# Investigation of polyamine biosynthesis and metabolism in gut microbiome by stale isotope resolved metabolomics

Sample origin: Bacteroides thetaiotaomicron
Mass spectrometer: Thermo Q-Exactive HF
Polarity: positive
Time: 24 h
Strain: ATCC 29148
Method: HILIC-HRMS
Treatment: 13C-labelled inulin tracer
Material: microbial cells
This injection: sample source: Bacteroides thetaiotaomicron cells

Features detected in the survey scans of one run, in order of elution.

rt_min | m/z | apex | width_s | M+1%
8.18 | 385.2184 | 2.2e5 | 14 | -
8.22 | 345.2241 | 1.8e6 | 19 | 16
8.22 | 385.1284 | 4.2e5 | 18 | 23
8.22 | 206.0480 | 2.6e5 | 44 | -
8.22 | 195.1233 | 2.5e5 | 20 | -
8.23 | 211.1076 | 5.1e5 | 21 | 20
8.23 | 389.2388 | 2.8e5 | 21 | -
8.24 | 204.0978 | 1.9e6 | 20 | 8
8.24 | 333.1714 | 2.6e5 | 17 | -
8.25 | 122.0813 | 1.0e6 | 4 | -
8.25 | 640.2923 | 3.6e5 | 18 | 58
8.25 | 272.1602 | 3.0e5 | 19 | -
8.26 | 641.3361 | 2.8e5 | 18 | -
8.30 | 385.6966 | 2.9e5 | 16 | -
8.31 | 214.0906 | 6.6e5 | 78 | -
8.31 | 361.2077 | 3.2e5 | 21 | -
8.31 | 220.0926 | 2.5e5 | 22 | -
8.33 | 385.1950 | 6.1e5 | 16 | -
8.33 | 178.0709 | 4.5e5 | 30 | -
8.33 | 169.0800 | 3.9e5 | 26 | -
8.33 | 227.1024 | 2.2e5 | 35 | -
8.34 | 114.0915 | 7.2e5 | 46 | 8
8.34 | 322.1743 | 5.3e5 | 18 | -
8.34 | 224.1127 | 4.5e5 | 20 | -
8.34 | 257.1424 | 3.0e5 | 15 | 22
8.35 | 132.1019 | 1.3e6 | 42 | -
8.35 | 355.3678 | 1.2e6 | 84 | -
8.35 | 340.3478 | 5.9e5 | 62 | -
8.35 | 288.6296 | 4.7e5 | 14 | 27
8.35 | 188.0664 | 2.2e5 | 23 | -
8.36 | 167.0814 | 2.9e6 | 16 | -
8.36 | 443.7130 | 2.4e6 | 18 | -
8.36 | 233.1130 | 2.2e6 | 23 | -
8.36 | 383.3991 | 1.1e6 | 80 | -
8.36 | 318.1293 | 1.0e6 | 23 | -
8.36 | 183.0863 | 7.2e5 | 15 | -
8.36 | 341.0468 | 5.3e5 | 23 | -
8.36 | 320.1449 | 5.0e5 | 33 | -
8.36 | 322.6711 | 4.5e5 | 14 | 38
8.36 | 220.0637 | 4.2e5 | 19 | -
8.36 | 232.1395 | 3.6e5 | 21 | -
8.36 | 205.0681 | 3.0e5 | 15 | -
8.36 | 333.5691 | 2.9e5 | 10 | 25
8.39 | 122.0813 | 2.7e6 | 15 | -
8.39 | 236.1496 | 4.4e5 | 20 | 27
8.40 | 278.1528 | 5.8e5 | 14 | -
8.40 | 168.0846 | 2.6e5 | 15 | -
8.43 | 234.1162 | 2.4e5 | 18 | -
8.44 | 361.2191 | 3.0e5 | 17 | -
8.44 | 150.1124 | 2.6e5 | 16 | -
8.45 | 444.2143 | 1.0e6 | 17 | 34
8.45 | 313.0518 | 3.9e5 | 24 | -
8.45 | 321.1403 | 2.7e5 | 21 | -
8.48 | 74.0606 | 2.5e6 | 6 | -
8.48 | 203.1389 | 1.6e6 | 17 | -
8.48 | 471.2921 | 1.6e6 | 19 | 30
8.48 | 306.1588 | 8.6e5 | 17 | -
8.48 | 422.2491 | 5.9e5 | 18 | 25
8.48 | 331.2083 | 5.4e5 | 20 | 19
8.48 | 548.7482 | 3.3e5 | 18 | -
8.48 | 543.2401 | 2.6e5 | 20 | 37
8.48 | 404.2498 | 2.4e5 | 18 | -
8.48 | 231.6224 | 2.3e5 | 18 | -
8.48 | 315.1549 | 2.2e5 | 20 | -
8.49 | 241.1292 | 9.4e5 | 21 | 13
8.49 | 120.0602 | 4.7e5 | 8 | -
8.49 | 365.1614 | 3.5e5 | 22 | -
8.49 | 441.2278 | 2.8e5 | 17 | -
8.49 | 203.0524 | 2.8e5 | 22 | -
8.49 | 416.2499 | 2.5e5 | 19 | -
8.49 | 119.9918 | 2.3e5 | 5 | -
8.50 | 120.0580 | 2.8e5 | 4 | -
8.50 | 163.0600 | 2.4e5 | 19 | -
8.51 | 374.2393 | 3.4e5 | 59 | -
8.53 | 383.2032 | 9.9e5 | 18 | -
8.53 | 120.0613 | 6.3e5 | 3 | -
8.54 | 163.0712 | 6.0e5 | 22 | -
8.54 | 333.2128 | 5.6e5 | 41 | -
8.55 | 198.0970 | 1.8e6 | 21 | -
8.56 | 120.0702 | 6.7e5 | 10 | -
8.57 | 462.2370 | 3.5e5 | 15 | -
8.58 | 118.0864 | 3.1e6 | 12 | -
8.58 | 384.2054 | 2.2e6 | 16 | -
8.58 | 440.2242 | 1.3e6 | 17 | -
8.58 | 239.1387 | 5.9e5 | 80 | -
8.58 | 315.2023 | 4.5e5 | 16 | -
8.58 | 357.1877 | 3.0e5 | 13 | -
8.58 | 180.0865 | 2.5e5 | 31 | -
8.59 | 303.2023 | 1.0e6 | 25 | 18
8.59 | 90.0554 | 8.1e5 | 12 | -
8.59 | 351.6835 | 6.0e5 | 18 | -
8.59 | 458.4027 | 5.8e5 | 18 | -
8.59 | 330.1291 | 3.1e5 | 20 | -
8.59 | 245.1242 | 2.2e5 | 16 | -
8.60 | 234.0970 | 1.6e6 | 24 | -
8.61 | 220.6343 | 2.4e5 | 9 | -
8.62 | 247.1843 | 2.1e6 | 15 | -
8.62 | 457.3993 | 1.7e6 | 19 | -
8.62 | 351.1820 | 1.6e6 | 19 | -
8.62 | 146.0811 | 1.6e6 | 5 | -
8.62 | 371.0573 | 2.2e5 | 22 | -
8.63 | 104.0709 | 2.5e6 | 5 | -
8.63 | 120.0703 | 8.0e5 | 13 | -
8.63 | 499.7535 | 5.0e5 | 14 | 45
8.63 | 192.1235 | 3.7e5 | 8 | -
8.63 | 385.2082 | 2.6e5 | 13 | -
8.63 | 119.9895 | 5.9e5 | 6 | -
8.64 | 119.9918 | 4.2e5 | 7 | -
8.64 | 119.9744 | 2.8e5 | 6 | -
8.65 | 120.0604 | 8.5e5 | 8 | -
8.65 | 384.7069 | 8.3e5 | 16 | -
8.65 | 355.1971 | 8.3e5 | 12 | 18
8.65 | 468.7481 | 5.6e5 | 23 | 54
8.65 | 534.2589 | 4.9e5 | 14 | -
8.65 | 389.2137 | 3.1e5 | 19 | -
8.65 | 283.1397 | 2.5e5 | 11 | -
8.65 | 335.1689 | 2.2e5 | 10 | 38
8.66 | 120.1403 | 7.4e5 | 4 | -
8.66 | 342.6875 | 4.6e5 | 19 | -
8.66 | 258.3460 | 2.7e5 | 5 | -
8.67 | 403.0834 | 6.5e5 | 13 | -
8.67 | 403.2317 | 3.8e5 | 121 | -
8.67 | 503.2829 | 2.5e5 | 20 | -
8.69 | 110.0715 | 2.1e6 | 6 | -
8.69 | 108.0558 | 8.9e5 | 6 | -
8.69 | 121.0627 | 5.0e5 | 18 | -
8.69 | 394.6980 | 2.2e5 | 15 | -
8.70 | 104.0709 | 2.5e6 | 5 | -
8.70 | 547.7640 | 6.7e5 | 20 | -
8.70 | 120.0707 | 6.3e5 | 10 | -
8.70 | 534.7581 | 3.9e5 | 33 | -
8.70 | 238.6177 | 3.2e5 | 17 | -
8.71 | 390.1612 | 3.8e5 | 15 | -
8.71 | 212.1392 | 3.2e5 | 14 | -
8.72 | 120.0717 | 6.1e5 | 2 | -
8.72 | 320.1659 | 2.6e5 | 16 | -
8.73 | 108.0558 | 1.7e6 | 2 | -
8.73 | 207.6209 | 2.8e5 | 15 | -
8.73 | 232.1482 | 2.2e5 | 15 | -
8.74 | 548.2655 | 3.8e5 | 16 | 34
8.74 | 162.0759 | 3.1e5 | 43 | -
8.77 | 104.0709 | 2.3e6 | 13 | -
8.77 | 231.1449 | 2.3e6 | 16 | -
8.77 | 260.1713 | 5.4e5 | 17 | -
8.77 | 360.2236 | 5.1e5 | 20 | -
8.77 | 147.0843 | 3.5e5 | 14 | -
8.77 | 418.7037 | 2.7e5 | 14 | -
8.78 | 108.0558 | 2.6e6 | 3 | -
8.78 | 124.0870 | 9.8e5 | 47 | -
8.78 | 430.1927 | 5.3e5 | 22 | -
8.78 | 249.0536 | 2.6e5 | 15 | -
8.79 | 192.0323 | 3.2e5 | 25 | -
8.79 | 128.0706 | 3.1e5 | 18 | -
8.80 | 130.1590 | 1.6e6 | 53 | -
8.80 | 156.0661 | 2.9e5 | 9 | -
8.81 | 118.0864 | 2.9e6 | 8 | -
8.81 | 221.6237 | 5.0e5 | 13 | -
8.81 | 161.0919 | 4.9e5 | 17 | -
8.81 | 254.0147 | 4.3e5 | 22 | -
8.81 | 418.7217 | 3.1e5 | 21 | -
8.81 | 512.2456 | 2.5e5 | 11 | -
8.81 | 349.6820 | 2.2e5 | 12 | -
8.82 | 258.0972 | 8.3e5 | 2 | -
8.82 | 156.0689 | 7.8e5 | 5 | -
8.82 | 338.1819 | 6.1e5 | 16 | -
8.82 | 408.2336 | 3.6e5 | 16 | -
8.82 | 304.8717 | 2.9e5 | 11 | -
8.82 | 249.1449 | 2.9e5 | 20 | -
8.82 | 682.3617 | 2.5e5 | 23 | -
8.82 | 392.2031 | 2.4e5 | 19 | -
8.83 | 372.2236 | 2.2e6 | 16 | 16
8.83 | 457.2216 | 6.6e5 | 20 | 44
8.83 | 186.6156 | 5.6e5 | 13 | 20
8.83 | 286.0212 | 5.6e5 | 26 | -
8.83 | 446.2604 | 4.7e5 | 18 | 23
8.83 | 310.1756 | 4.5e5 | 14 | -
8.83 | 280.0916 | 3.6e5 | 17 | -
8.83 | 302.1581 | 3.6e5 | 18 | -
8.83 | 257.8708 | 3.1e5 | 4 | -
8.83 | 450.2553 | 3.0e5 | 17 | -
8.83 | 526.2976 | 2.4e5 | 7 | -
8.83 | 622.5571 | 2.3e5 | 16 | -
8.83 | 367.1640 | 2.2e5 | 17 | -
8.84 | 132.0767 | 1.6e6 | 4 | -
8.84 | 258.0935 | 8.3e5 | 19 | -
8.84 | 155.9646 | 5.6e5 | 4 | -
8.84 | 233.1064 | 4.3e5 | 14 | -
8.84 | 306.6580 | 4.0e5 | 14 | 47
8.85 | 400.2299 | 1.2e6 | 18 | 23
8.85 | 156.1890 | 4.3e5 | 4 | -
8.85 | 258.3487 | 3.3e5 | 4 | -
8.85 | 258.0889 | 2.8e5 | 14 | -
8.85 | 195.6152 | 2.3e5 | 8 | -
8.86 | 363.2054 | 6.0e5 | 71 | -
8.86 | 164.0917 | 5.4e5 | 16 | -
8.86 | 104.1073 | 4.6e5 | 19 | -
8.86 | 111.0748 | 4.5e5 | 17 | -
8.86 | 113.1075 | 4.2e5 | 22 | -
8.86 | 555.3070 | 3.4e5 | 17 | -
8.87 | 263.6523 | 4.0e5 | 14 | -
